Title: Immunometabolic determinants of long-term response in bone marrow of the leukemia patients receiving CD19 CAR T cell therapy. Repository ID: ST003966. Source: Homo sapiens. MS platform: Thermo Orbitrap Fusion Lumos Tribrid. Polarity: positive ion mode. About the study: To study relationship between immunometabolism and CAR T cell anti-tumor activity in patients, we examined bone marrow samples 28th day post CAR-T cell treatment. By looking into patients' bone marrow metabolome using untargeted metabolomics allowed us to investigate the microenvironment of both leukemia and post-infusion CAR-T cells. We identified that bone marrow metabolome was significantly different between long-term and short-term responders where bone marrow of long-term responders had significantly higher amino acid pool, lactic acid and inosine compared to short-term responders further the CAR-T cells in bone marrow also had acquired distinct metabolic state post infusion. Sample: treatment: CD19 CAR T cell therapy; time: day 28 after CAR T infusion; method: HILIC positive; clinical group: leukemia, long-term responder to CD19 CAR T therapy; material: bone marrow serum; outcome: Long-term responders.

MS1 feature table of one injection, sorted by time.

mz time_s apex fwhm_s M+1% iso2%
208.999 123 1.9e5 64 - -
367.238 123 1.7e5 75 - -
160.097 123 3.2e5 12 - -
204.065 123 1.8e5 37 - -
107.049 124 1.3e6 4 - -
97.076 125 8.5e5 7 - -
114.091 125 1.1e6 24 - -
490.280 125 5.7e5 102 - -
208.170 125 4.2e5 112 - -
189.066 125 2.8e5 23 - -
339.143 125 2.2e5 23 - -
232.998 125 2.1e5 4 - -
271.095 125 1.8e5 17 - -
250.025 126 3.5e5 66 - -
537.191 126 2.3e5 28 - -
330.264 126 1.9e5 45 - -
124.076 126 1.7e5 36 - -
148.059 126 1.7e5 19 - -
276.196 126 2.8e5 48 - -
276.098 127 1.1e6 25 - -
86.060 127 8.8e5 6 - -
152.071 127 2.5e5 42 - -
250.094 127 2.5e5 10 - -
142.123 127 2.0e5 66 - -
102.128 127 1.5e6 8 - -
196.144 127 2.5e5 63 - -
113.071 127 2.1e5 6 - -
129.066 128 3.3e5 15 - -
298.097 128 1.8e5 8 - -
96.044 129 8.1e5 10 - -
270.103 129 5.0e5 46 - -
263.148 129 1.6e5 14 - -
83.060 129 1.2e6 2 - -
150.099 129 2.2e5 21 - -
496.297 129 1.8e5 5 - -
84.044 129 1.6e5 25 - -
144.982 130 1.2e6 26 - -
251.175 130 4.3e5 14 - -
100.076 131 6.5e5 22 - -
384.133 131 2.9e5 11 - -
